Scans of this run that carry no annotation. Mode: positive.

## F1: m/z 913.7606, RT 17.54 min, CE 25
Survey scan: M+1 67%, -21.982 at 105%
85.102 1
351.229 1
563.538 1
585.519 1
631.505 2
913.759 100

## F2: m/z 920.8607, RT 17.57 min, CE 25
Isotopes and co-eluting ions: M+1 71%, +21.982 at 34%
79.055 1
81.070 3
83.086 2
88.076 1
88.112 100
91.055 2
93.070 2
95.086 3
97.101 2
105.070 1
107.085 1
109.101 2
119.085 1
121.101 2
131.085 1
135.117 1
159.116 1
264.269 1
339.290 1
623.502 1
635.503 1
637.519 2
649.518 18
663.533 8

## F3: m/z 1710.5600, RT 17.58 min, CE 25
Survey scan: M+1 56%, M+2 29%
81.070 4
83.086 4
85.102 2
95.086 6
97.102 3
109.101 4
111.117 2
121.101 2
123.117 2
135.117 2
137.132 1
149.132 1
239.236 4
247.242 1
265.252 6
266.254 1
313.273 1
339.288 1
523.471 1
549.487 5
550.493 2
551.502 26
552.505 12
575.506 2
577.518 100
578.521 54
603.533 38
604.537 21
605.548 4
606.551 2
631.566 1

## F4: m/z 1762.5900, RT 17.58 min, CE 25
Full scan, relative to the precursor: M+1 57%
81.070 4
83.086 4
95.086 6
97.101 3
109.101 4
111.117 2
121.101 3
123.117 2
135.117 3
149.132 2
239.236 1
247.241 2
265.252 9
266.256 2
339.289 3
549.488 1
575.503 4
576.507 2
577.518 45
578.521 22
603.533 100
604.537 54
605.549 2
629.551 1
631.565 2
632.566 1

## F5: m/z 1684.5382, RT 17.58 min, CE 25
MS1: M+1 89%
81.070 4
83.086 4
85.102 2
95.086 6
97.101 3
109.101 4
111.117 1
121.101 1
123.117 3
135.116 1
137.133 1
239.237 6
240.241 1
247.241 1
265.252 5
313.272 2
523.471 3
524.474 1
549.487 6
550.492 3
551.502 60
552.506 30
577.518 100
578.521 55
579.533 3
580.535 1
603.534 15
604.537 9
605.549 4
606.553 2

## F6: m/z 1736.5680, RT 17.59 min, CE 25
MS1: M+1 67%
81.069 3
83.085 3
85.100 1
95.084 5
97.100 3
109.100 3
111.117 1
121.101 2
123.117 2
135.117 2
137.132 1
149.132 1
239.236 3
247.241 2
265.252 9
266.255 1
313.272 1
339.289 2
549.487 3
550.490 2
551.502 8
552.505 4
575.503 3
576.505 2
577.518 100
578.521 50
603.533 78
604.537 43
605.549 4
606.553 2
631.564 2
632.569 1

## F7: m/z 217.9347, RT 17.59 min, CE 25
111.044 25
112.047 26
129.055 13
136.120 12
137.095 16
155.070 46
156.073 91
159.065 31
173.080 29
174.084 100
183.101 28
200.100 14
201.075 15
201.112 48
210.884 11

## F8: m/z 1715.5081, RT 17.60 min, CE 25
239.236 1
265.252 1
551.502 3
552.507 2
573.483 4
574.486 2
577.518 10
578.522 6
579.531 1
599.500 15
600.503 8
603.533 4
604.536 3
625.515 7
626.518 3
829.722 3
830.728 2
855.739 66
856.743 65
881.755 98
882.758 100
907.770 10
908.773 12

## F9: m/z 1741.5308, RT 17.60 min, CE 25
81.070 1
265.251 2
551.504 1
573.485 1
577.518 8
578.521 4
599.500 11
600.503 6
603.532 6
604.537 3
625.516 11
626.518 5
855.739 18
856.743 16
881.755 100
882.758 100
907.770 35
908.774 37

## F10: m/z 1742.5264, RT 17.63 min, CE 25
95.086 1
265.252 1
577.518 5
578.522 5
579.526 2
599.500 8
600.503 8
601.509 2
603.534 4
604.537 4
605.544 1
625.515 7
626.518 7
627.522 3
855.739 10
856.742 19
857.745 8
881.755 52
882.758 100
883.761 52
907.770 20
908.774 41
909.777 22
934.789 1

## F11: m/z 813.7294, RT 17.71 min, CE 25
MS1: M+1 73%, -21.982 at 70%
85.101 1
184.073 3
509.490 1
535.507 1
537.521 1
563.539 1
813.728 100

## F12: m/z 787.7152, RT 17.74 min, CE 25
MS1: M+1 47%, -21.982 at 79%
85.102 1
184.073 11
185.077 1
509.493 1
531.473 1
537.524 1
559.503 1
787.712 100

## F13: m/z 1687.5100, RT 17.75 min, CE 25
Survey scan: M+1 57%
81.070 2
95.086 2
565.516 2
566.525 2
577.518 2
587.498 2
591.533 5
592.539 3
599.498 4
600.504 3
603.541 2
613.515 7
614.521 3
617.555 2
625.516 2
627.526 2
639.536 3
640.533 2
787.714 3
788.719 4
813.729 54
814.731 51
839.745 57
840.747 61
841.750 2
843.743 2
844.744 2
865.756 7
866.766 9
869.755 48
870.563 2
870.758 52
895.770 96
896.773 100
921.786 17
922.789 18

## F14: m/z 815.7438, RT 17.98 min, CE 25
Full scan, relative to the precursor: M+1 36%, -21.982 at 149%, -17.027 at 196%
85.102 1
184.073 6
537.523 2
559.506 1
815.744 100

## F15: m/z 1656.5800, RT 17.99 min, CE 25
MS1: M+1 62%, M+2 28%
81.070 3
83.086 7
85.102 21
95.086 4
97.101 7
99.117 5
109.101 3
111.117 4
113.133 3
123.117 2
125.132 2
127.148 2
155.179 2
169.195 1
225.257 1
239.237 2
265.252 1
281.283 1
307.299 1
537.523 51
538.526 25
551.501 6
552.505 3
563.539 100
564.542 54
565.555 3
566.556 1
577.518 21
578.520 10
589.554 10
590.556 7
591.567 4
592.577 2
603.534 1

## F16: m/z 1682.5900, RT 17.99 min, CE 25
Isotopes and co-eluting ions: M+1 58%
81.070 4
83.086 13
85.102 21
95.086 5
97.101 14
99.117 4
109.101 4
111.117 9
113.132 2
121.101 2
123.117 3
125.132 3
135.117 2
137.132 1
141.163 2
149.132 1
239.236 1
265.253 2
289.289 2
307.299 3
535.506 2
537.523 24
538.527 12
551.500 3
552.507 1
563.539 100
564.542 54
565.549 2
577.518 22
578.521 10
589.554 45
590.557 26
591.569 5
592.572 3
603.534 6
604.533 3

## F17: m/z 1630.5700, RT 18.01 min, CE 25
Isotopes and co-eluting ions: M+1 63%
81.070 2
83.086 4
85.102 26
86.104 2
95.086 3
97.101 4
99.117 6
109.101 3
111.116 2
113.133 4
123.116 1
127.148 3
141.163 2
155.179 2
225.258 2
239.237 3
265.252 1
281.282 2
523.468 1
537.523 100
538.526 49
549.488 2
551.502 13
552.506 6
563.539 71
564.542 40
565.556 6
566.557 3
577.517 14
578.521 8
591.570 2

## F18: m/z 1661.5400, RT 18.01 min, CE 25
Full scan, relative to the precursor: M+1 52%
85.101 1
537.523 2
563.539 1
585.521 1
815.744 11
816.748 10
841.760 100
842.763 100
843.764 1
867.775 27
868.779 28

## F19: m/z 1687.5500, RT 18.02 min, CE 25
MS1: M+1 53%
85.102 2
537.524 1
563.538 2
564.547 1
585.523 2
815.742 2
816.747 2
841.760 65
842.763 64
867.775 98
868.779 100
893.793 9
894.797 9

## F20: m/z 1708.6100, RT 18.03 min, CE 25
81.070 6
83.086 16
85.102 24
95.086 8
97.101 18
99.117 6
109.101 6
111.117 7
113.132 3
123.117 4
125.132 2
135.117 3
149.132 3
265.251 3
281.283 2
307.299 3
535.506 6
537.524 20
538.524 6
563.539 100
564.543 48
565.553 4
577.515 17
578.519 7
589.555 70
590.559 35
591.568 15
592.575 7
603.532 13
604.538 8
615.574 11
616.572 4
617.581 7
618.581 4
629.549 4
1541.375 2

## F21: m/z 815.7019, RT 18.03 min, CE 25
85.101 35
184.073 100
537.522 62
559.505 32

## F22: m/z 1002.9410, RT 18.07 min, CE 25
88.076 2
88.112 100
102.128 1

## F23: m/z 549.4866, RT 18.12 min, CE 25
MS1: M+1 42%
79.054 1
81.070 13
83.086 14
85.065 1
85.102 17
93.070 2
95.086 20
97.101 12
99.080 1
99.117 3
107.086 2
109.101 12
111.080 1
111.117 7
113.132 1
121.101 7
123.117 8
125.132 2
127.148 1
135.117 6
137.132 5
141.163 1
149.132 3
151.147 2
153.127 1
163.148 1
177.164 1
193.194 1
211.205 6
219.210 2
237.220 4
239.236 4
247.241 1
265.252 4
313.273 2
549.485 100

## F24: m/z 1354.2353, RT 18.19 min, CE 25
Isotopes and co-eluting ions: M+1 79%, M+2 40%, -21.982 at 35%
307.260 2
333.276 20
369.350 2
370.356 1
675.603 8
701.619 100
702.618 2

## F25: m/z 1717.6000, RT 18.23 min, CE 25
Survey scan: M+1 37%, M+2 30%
85.101 1
565.555 1
843.775 7
844.779 6
869.791 100
870.794 100
895.807 17
896.810 20

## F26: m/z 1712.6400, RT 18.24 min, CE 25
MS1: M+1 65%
81.070 2
83.086 4
85.102 31
86.105 2
95.086 3
97.102 5
99.117 7
109.101 3
111.117 3
113.133 4
123.117 2
127.148 4
141.163 2
155.179 2
169.195 2
239.236 2
537.523 16
538.526 7
551.500 2
563.539 11
564.542 5
565.554 57
566.558 29
577.517 18
578.521 9
579.536 2
591.570 100
592.573 55
593.583 2
603.533 2
604.535 2
605.548 8
606.550 4
617.583 6
618.591 5
619.601 3

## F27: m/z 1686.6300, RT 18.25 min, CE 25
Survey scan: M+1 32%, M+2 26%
81.070 2
83.086 4
85.102 31
86.105 1
95.086 3
97.101 4
99.117 8
109.101 2
111.117 2
113.132 5
123.116 1
127.148 4
141.164 2
155.179 2
169.194 2
183.210 2
239.236 3
537.524 16
538.525 8
551.502 9
552.505 5
563.541 4
564.540 3
565.554 100
566.558 56
577.517 15
578.522 7
579.532 4
580.535 3
591.570 70
592.573 38
593.578 2
605.546 3
606.549 2
992.858 2
993.869 2

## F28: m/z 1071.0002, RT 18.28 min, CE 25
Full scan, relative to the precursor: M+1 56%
85.102 1
102.128 100

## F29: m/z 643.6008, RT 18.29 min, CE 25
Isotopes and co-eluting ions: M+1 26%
79.055 3
81.070 22
83.086 36
85.102 55
91.055 2
93.070 5
95.086 23
97.101 36
99.117 11
107.086 5
109.101 15
111.117 19
113.132 5
121.101 11
123.117 9
125.133 6
127.148 4
135.117 9
137.133 4
141.164 2
149.132 4
151.148 2
155.179 2
161.132 2
163.149 2
169.196 2
175.149 2
177.164 1
191.180 2
205.196 2
265.252 2
299.275 3
307.299 2
317.284 1
375.326 2
643.595 100

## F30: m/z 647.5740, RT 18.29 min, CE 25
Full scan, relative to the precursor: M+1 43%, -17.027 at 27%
81.070 11
83.086 7
85.102 9
93.070 2
95.086 14
97.101 7
107.086 4
109.101 12
111.117 4
119.085 2
121.101 7
123.117 6
133.101 3
135.117 8
137.132 3
145.101 3
147.116 5
149.132 6
159.116 4
161.132 6
163.148 4
173.133 2
175.148 5
177.163 2
189.163 4
199.147 2
201.163 4
203.179 3
215.179 3
217.195 2
243.210 3
255.211 2
257.226 4
367.335 4
441.292 3
647.581 100

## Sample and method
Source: Homo sapiens
MS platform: ABI Sciex 6600 TripleTOF
This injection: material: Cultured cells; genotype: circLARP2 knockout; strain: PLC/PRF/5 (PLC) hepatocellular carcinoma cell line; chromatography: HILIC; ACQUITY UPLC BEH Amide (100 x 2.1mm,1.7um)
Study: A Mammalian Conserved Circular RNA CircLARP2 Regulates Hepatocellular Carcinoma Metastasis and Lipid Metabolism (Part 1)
